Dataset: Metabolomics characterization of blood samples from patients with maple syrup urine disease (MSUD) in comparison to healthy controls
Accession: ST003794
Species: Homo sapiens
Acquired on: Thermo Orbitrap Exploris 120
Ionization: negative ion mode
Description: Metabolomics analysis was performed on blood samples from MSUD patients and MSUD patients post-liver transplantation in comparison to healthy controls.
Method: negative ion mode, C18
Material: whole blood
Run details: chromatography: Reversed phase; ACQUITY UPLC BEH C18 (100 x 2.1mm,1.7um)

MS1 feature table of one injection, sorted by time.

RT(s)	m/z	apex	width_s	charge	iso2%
287	111.0189	1.6e6	5	-	-
288	80.9738	3.8e6	2	-	-
288	110.9250	2.9e6	6	-	-
288	818.3241	6.6e5	2	1	-
288	102.9557	2.5e6	11	-	-
289	112.9845	3.9e6	3	-	-
290	184.0972	7.9e5	3	-	-
290	108.9009	1.0e6	4	-	-
291	169.8333	6.6e5	107	-	-
292	111.0189	1.6e6	10	-	-
292	102.9557	2.4e6	2	-	-
292	296.0308	2.9e5	2	-	-
292	110.9250	3.0e6	5	-	-
293	102.9557	2.4e6	2	-	-
293	89.0386	3.4e5	36	-	-
293	127.8693	3.5e5	47	-	-
294	112.9846	3.5e6	2	-	-
294	500.2718	3.3e5	3	-	-
294	116.9275	2.9e6	14	-	-
294	173.0812	2.2e6	3	1	-
294	231.0277	3.0e5	3	-	-
294	112.9845	3.5e6	3	-	-
294	120.9538	1.9e6	20	-	-
294	218.0818	6.2e5	3	-	-
295	156.8946	4.1e5	118	-	-
295	204.0660	5.1e5	3	-	-
295	149.9523	3.0e5	52	-	-
296	130.0863	2.0e6	27	-	-
296	259.8160	9.8e5	138	-	-
296	167.8361	4.7e5	58	-	-
296	108.9009	1.2e6	5	-	-
297	102.9557	2.5e6	4	-	-
297	172.8416	4.8e5	43	-	-
297	358.1980	1.2e6	3	1	-
297	112.9846	3.6e6	9	-	-
298	159.9812	3.2e5	2	-	-
299	102.9557	2.4e6	2	-	-
299	197.8598	3.3e5	49	-	-
299	130.0863	2.0e6	13	-	-
300	171.8307	4.4e5	85	-	-
300	641.3201	3.2e5	1	-	-
300	720.3542	3.5e5	2	2	-
300	197.7582	3.0e5	9	-	-
301	116.9275	2.6e6	2	-	-
301	693.7719	5.9e5	3	2	-
301	90.9992	3.2e5	4	-	-
302	600.3890	4.0e5	3	-	-
302	110.9250	3.4e6	9	-	-
303	130.9826	1.7e6	19	-	-
303	464.2064	4.2e5	3	-	-
303	96.9590	2.5e6	22	-	-
304	116.9275	2.7e6	7	-	-
304	392.1823	4.6e5	3	-	-
304	102.9557	2.6e6	6	-	-
305	163.8459	4.1e5	47	-	-
306	119.9459	1.6e6	117	-	-
306	751.2860	3.6e5	3	2	-
306	130.9826	1.4e6	6	-	-
306	181.8380	3.8e5	66	-	-
307	110.9250	3.8e6	3	-	-
307	134.8937	2.8e6	14	-	-
308	112.9845	3.5e6	2	-	-
308	307.1120	2.1e6	9	-	-
308	247.0820	5.8e5	4	-	-
308	275.1038	4.9e5	3	-	-
309	92.0059	1.4e6	84	-	-
309	119.9459	1.7e6	5	-	-
309	464.2064	4.7e5	3	-	-
309	308.1154	3.9e5	5	-	-
310	168.9482	5.5e5	75	-	-
310	392.1823	4.2e5	6	-	-
310	159.9812	3.5e5	13	-	-
310	110.9250	3.4e6	3	-	-
310	144.0446	3.5e5	3	-	-
310	90.9872	8.4e5	18	-	-
311	102.9557	2.7e6	1	-	-
311	229.1342	5.8e5	7	-	-
311	108.9009	1.4e6	14	-	-
312	211.8303	3.6e5	38	-	-
312	112.9846	3.4e6	3	1	-
312	104.9528	1.0e6	34	-	-
313	116.9275	2.6e6	8	-	-
313	130.0864	1.9e6	4	-	-
313	557.3295	1.3e6	3	1	-
313	161.8490	4.3e5	122	-	-
314	110.9250	3.4e6	3	-	-
314	82.9708	1.9e6	45	-	-
314	116.0706	7.5e5	86	-	-
315	102.9557	3.0e6	2	-	-
315	154.8976	5.9e5	121	-	-
316	108.9009	1.4e6	4	-	-
317	110.9250	3.8e6	3	-	-
317	102.9557	2.6e6	2	-	-
317	301.1589	1.6e6	3	1	-
317	217.1077	7.1e5	4	-	-
318	130.9826	1.8e6	8	-	-
318	116.9275	2.1e6	3	-	-
318	108.9009	1.4e6	3	-	-
318	150.9531	3.5e5	13	-	-
319	237.0765	6.1e5	3	-	-
319	162.8778	3.0e5	12	-	-
320	96.9590	1.3e6	31	-	-
320	111.0189	1.7e6	108	-	-
320	130.0863	1.9e6	54	-	-
320	731.2918	3.4e5	3	1	-
320	170.8463	3.1e5	9	-	-
321	148.9834	3.0e5	14	-	-
321	303.1381	3.8e5	2	-	-
322	110.9250	3.7e6	4	-	-
322	135.8938	4.3e5	57	-	-
322	160.8048	3.4e5	11	-	-
322	264.1813	3.1e5	3	-	-
322	197.7577	3.1e5	18	-	-
323	333.1108	1.2e6	3	1	33
323	343.1394	9.1e5	3	1	-
323	297.1341	5.3e5	3	-	-
325	160.8797	3.6e5	14	-	-
325	150.9531	3.6e5	7	-	-
327	102.9557	2.7e6	3	-	-
327	227.9038	3.1e5	10	-	-
328	174.8387	6.6e5	79	-	-
328	206.9721	3.8e5	9	-	-
329	167.8362	6.2e5	19	-	-
329	572.2529	6.1e5	3	2	-
329	108.9009	1.7e6	13	-	-
329	312.8568	4.8e5	45	-	-
330	120.9538	2.4e6	30	-	-
330	138.9514	2.9e5	6	-	-
330	196.9433	4.0e5	9	-	-
331	226.0273	9.4e5	3	-	-
331	112.9845	3.7e6	6	-	-
331	241.0537	6.5e5	4	-	-
332	330.9171	3.4e5	38	-	-
332	144.8688	3.8e5	19	-	-
332	297.1340	4.7e5	2	-	-
333	333.1107	6.5e5	3	-	-
333	189.1125	6.1e5	3	-	-
333	343.1395	3.0e5	3	-	-
333	772.3361	5.0e5	3	-	-
333	91.0059	3.8e5	13	-	-
334	149.9523	3.9e5	42	-	-
334	172.8296	3.8e5	42	-	-
334	108.9009	1.8e6	14	-	-
334	111.9258	6.8e5	66	-	-
334	150.9530	4.1e5	8	-	-
334	387.9401	3.3e5	17	-	-
335	146.8658	3.2e5	26	-	-
336	89.0084	2.9e5	41	-	-
336	224.9059	1.1e6	56	-	-
336	322.8856	4.0e5	32	-	-
336	232.9107	3.6e5	11	-	-
337	270.8922	1.2e6	30	-	-
337	321.2026	8.7e5	3	-	-
337	253.9220	5.3e5	22	-	-
337	184.9340	4.3e5	16	-	-
337	240.0429	2.8e6	3	1	35
337	226.9030	1.1e6	55	-	-
337	211.9526	5.1e5	17	-	-
337	148.9819	3.1e5	27	-	-
338	251.9251	6.8e5	46	-	-
338	168.8354	4.9e5	32	-	-
338	225.9068	3.4e5	27	-	-
338	189.1124	6.5e5	3	-	-
338	182.9742	3.8e5	21	-	-
338	369.8794	3.6e5	21	-	-
338	246.8665	3.9e6	50	1	-
338	170.8324	6.8e5	61	-	-
338	258.8929	5.8e5	44	-	-
338	162.8781	4.3e5	7	-	-
338	348.8207	3.9e5	7	-	-
338	182.8854	3.1e5	27	-	-
339	253.9018	3.5e6	67	-	-
339	134.8937	3.3e6	30	-	-
339	114.9193	9.1e5	50	-	-
339	386.9388	5.8e5	40	-	-
339	393.8999	4.4e5	18	-	-
339	112.9845	3.9e6	3	-	-
339	120.9538	2.5e6	11	-	-
339	159.9782	2.3e6	144	-	-
339	119.9459	2.1e6	29	-	-
339	130.9826	1.8e6	25	1	17
339	376.9100	9.1e5	47	-	-
339	266.9245	9.1e5	24	-	-
339	245.1392	8.8e5	5	-	-
339	366.8811	8.7e5	37	-	-
339	378.9070	7.8e5	36	1	-
339	236.9319	5.8e5	23	-	-
339	228.9000	5.4e5	20	-	-
339	377.9110	4.6e5	17	-	-
339	102.9876	4.3e5	17	-	-
340	280.9209	2.1e6	69	-	-
340	152.9434	1.4e6	75	-	-
340	368.8781	9.9e5	37	-	-
340	367.8822	4.5e5	20	-	-
341	151.9466	1.1e6	98	-	-
341	113.9228	5.4e5	39	-	-
341	310.8597	4.5e5	37	-	-
341	320.8884	4.1e5	42	-	-
341	356.8524	3.4e5	26	-	-
341	89.0393	3.2e5	9	-	-
341	310.7974	3.0e5	12	-	-
341	388.9366	2.9e5	13	-	-
341	177.9655	4.4e5	23	-	-
342	121.9546	3.8e5	28	-	-
342	245.0433	5.5e5	3	-	-
342	139.9412	4.5e5	25	-	-
343	256.8955	3.7e6	64	1	-
343	247.0406	3.5e5	3	-	-
343	167.9363	3.6e6	43	1	-
343	112.9845	3.5e6	2	-	-
343	289.9489	3.0e6	62	1	-
343	122.9510	1.1e6	94	-	-
343	234.9348	7.4e5	57	-	-
343	114.9876	6.5e5	77	-	-
343	261.1374	4.1e5	9	-	-
343	370.8757	3.9e5	18	-	-
343	244.9637	3.2e5	6	-	-
344	136.8907	1.4e6	51	-	-
344	87.0077	5.9e5	76	-	-
344	304.8252	3.6e5	21	-	-
344	120.9538	2.4e6	11	-	-
344	137.9440	9.1e5	28	-	-
344	135.8938	5.2e5	12	-	-
344	96.9271	5.0e5	31	-	-
344	166.9397	1.1e6	37	-	-
344	282.9181	1.1e6	54	-	-
344	406.1978	5.7e5	2	-	-
344	169.9337	4.8e5	23	-	-
344	150.9531	3.9e5	8	-	-
344	106.9561	3.5e5	23	-	-
345	175.9679	2.7e6	63	-	-
345	134.8640	1.2e6	30	-	-
345	376.2179	1.1e6	8	1	-
345	90.9867	9.3e5	33	-	-
345	375.2246	6.8e5	8	-	-
345	143.1068	3.3e5	2	-	-
345	487.3048	1.9e6	8	1	-
345	401.2399	6.9e5	6	-	-
345	514.3236	5.8e5	8	1	-
345	162.8296	4.3e5	3	-	-
345	315.1746	2.6e6	2	1	-
345	1005.9928	2.9e5	2	2	-
346	880.8772	1.4e6	3	2	-
346	699.8052	5.6e5	2	2	-
346	891.8627	4.1e5	2	2	-
346	91.0062	3.3e5	5	-	-
346	89.0383	3.2e5	14	-	-
346	374.2211	3.2e6	8	-	-
346	90.0267	7.4e5	78	-	-
346	489.3013	6.9e5	6	-	-
346	243.1235	4.4e5	7	-	-
347	610.2533	1.1e6	3	2	-
347	621.2426	4.5e5	2	2	-
347	138.8893	4.1e5	38	-	-
347	90.9992	3.6e5	7	-	-
347	140.8857	3.0e5	46	-	-
347	145.0861	2.0e6	3	-	-
347	173.0298	3.3e5	9	-	-
348	248.8638	1.1e6	44	-	-
348	89.0079	3.6e5	44	-	-
348	358.8496	4.9e5	19	-	-
348	542.2461	3.1e5	2	-	-
349	112.9845	3.9e6	4	-	-
349	166.8323	3.8e6	22	-	-
349	112.9221	3.7e6	75	-	-
349	102.9557	3.3e6	16	-	-
349	141.9178	2.7e6	48	-	-
349	162.8005	1.3e6	27	-	-
349	170.8700	9.7e5	25	-	-
349	291.9463	8.8e5	35	-	-
349	104.9588	8.4e5	74	-	-
349	180.8989	7.9e5	9	-	-
349	162.8320	7.2e5	2	-	-
349	162.8301	6.4e5	9	-	-
349	172.8671	6.1e5	10	-	-
349	214.1443	4.1e5	2	-	-
349	817.3318	3.9e5	2	-	-
349	148.9163	3.0e5	7	-	-
349	132.8668	1.9e6	37	-	-
349	218.9340	1.1e6	55	-	-
349	283.9145	9.4e5	55	-	-
349	190.9278	5.5e5	7	-	-
349	126.8800	4.4e5	25	-	-
349	176.9687	3.7e5	21	-	-
349	144.0657	3.2e5	34	-	-
349	360.8471	3.1e5	26	-	-
349	150.9530	2.9e5	3	-	-
350	133.8860	6.6e5	45	-	-
350	193.9590	6.6e5	10	-	-
350	169.0862	3.0e5	4	-	-
350	199.0969	3.0e5	5	-	-
350	162.8759	1.2e6	14	-	-
350	162.7986	9.5e5	9	-	-
350	397.1137	7.0e5	2	-	-
350	343.2230	6.8e5	2	-	-
350	300.8308	4.4e5	9	-	-
350	190.1391	3.6e5	2	-	-
350	274.8868	3.0e5	10	-	-
351	216.9367	2.2e6	110	1	-
351	329.1900	2.1e6	2	1	-
351	255.0694	1.5e6	2	-	-
351	235.8412	1.0e6	28	-	-
351	160.8804	1.0e6	7	-	-
351	162.8782	9.9e5	7	-	-
351	526.1643	9.0e5	3	-	-
351	298.9074	8.8e5	10	-	-
351	233.8440	8.3e5	8	-	-
351	228.8059	5.6e5	8	-	-
351	262.8604	4.9e5	7	-	-
351	138.9509	3.8e5	25	-	-
351	164.8753	3.2e5	23	-	-
351	155.9467	3.0e5	18	-	-
351	153.9728	2.9e5	4	-	-
351	232.8433	2.8e6	28	-	-
351	208.9050	1.6e6	42	-	-
351	209.0943	8.0e5	15	-	-
351	163.0010	5.7e5	19	-	-
351	139.0061	5.5e5	10	-	-
351	131.0704	3.2e5	7	-	-
351	385.2227	2.9e5	6	-	-
352	271.8885	3.7e6	51	1	38
352	158.9081	1.9e6	47	-	-
352	224.8116	1.5e6	11	-	-
352	263.1054	1.1e6	2	-	-
352	273.1343	1.0e6	2	-	-
352	302.8280	5.5e5	25	-	-
352	198.8761	5.0e5	11	-	-
352	182.9769	4.9e5	9	-	-
352	265.1024	4.8e5	2	-	-
352	294.7961	3.9e5	6	-	-
352	235.9243	3.2e5	16	-	-
352	234.8404	3.9e6	30	-	-
352	306.9390	3.1e6	43	1	29
352	236.8376	2.6e6	10	1	33
352	296.9101	1.4e6	10	-	-
352	201.1125	1.2e6	4	-	-
352	134.8826	1.0e6	53	-	-
352	263.8569	9.4e5	9	1	26
352	286.8815	6.5e5	6	-	-
352	210.9022	5.6e5	22	-	-
352	288.8786	4.7e5	7	-	-
352	160.9052	4.1e5	12	-	-
352	225.8123	4.1e5	9	-	-
352	164.7953	3.9e5	21	-	-
352	125.0962	3.5e5	5	-	-
353	261.8596	2.0e6	6	-	-
353	259.8625	1.8e6	7	1	-
353	152.9721	1.1e6	16	-	-
353	143.9149	5.4e5	30	-	-
353	292.7993	4.8e5	8	-	-
353	163.1121	4.7e5	3	-	-
353	162.8484	4.0e5	5	-	-
353	222.8819	3.0e5	12	-	-
353	314.7936	2.9e5	17	-	-
353	129.8919	1.8e6	52	-	-
353	131.8890	1.8e6	56	-	-
353	160.8780	1.2e6	21	-	-
353	282.7703	5.2e5	7	-	-
353	266.8640	4.9e5	11	-	-
353	164.8733	4.3e5	23	-	-
353	75.0077	4.1e5	21	-	-
353	195.8591	4.1e5	12	-	-
354	206.9078	2.4e6	43	1	-
354	226.8088	1.2e6	11	-	-
354	222.8145	1.0e6	10	1	-
354	349.1977	7.8e5	1	-	-
354	251.8309	7.3e5	8	1	65
354	93.0068	6.4e5	161	-	-
354	144.9117	5.7e5	28	-	-
354	228.1602	5.1e5	3	-	-
354	197.7583	4.9e5	11	-	-
354	197.8608	4.4e5	8	-	-
354	284.7674	4.0e5	11	-	-
354	297.9111	4.0e5	5	-	-
354	304.7647	3.5e5	12	-	-
354	186.9240	2.7e6	15	-	-
354	174.8388	1.4e6	11	-	-
354	154.9692	9.8e5	14	-	-
354	249.8336	5.0e5	9	-	-
354	319.9259	4.4e5	2	-	-
354	213.1128	4.2e5	4	-	-
354	183.9264	4.0e5	6	-	-
354	243.9558	3.8e5	21	-	-
354	345.2279	2.9e5	2	-	-
354	227.1285	5.9e5	7	-	-
354	321.9228	4.8e5	3	-	-
354	357.0612	4.8e5	2	-	-
354	258.8322	4.3e5	13	-	-
354	184.9725	3.2e5	14	-	-
355	194.9558	7.6e5	27	-	-
355	233.9270	6.3e5	11	-	-
355	181.9734	5.3e5	2	-	-
355	161.9019	4.4e5	9	-	-
355	246.8062	4.3e5	14	-	-
355	367.1581	3.6e5	6	-	-
355	150.9531	2.9e5	6	-	-
355	172.8416	1.5e6	10	-	-
355	269.0852	1.5e6	3	-	-
355	209.8956	1.0e6	9	-	-
355	256.8351	6.1e5	14	-	-
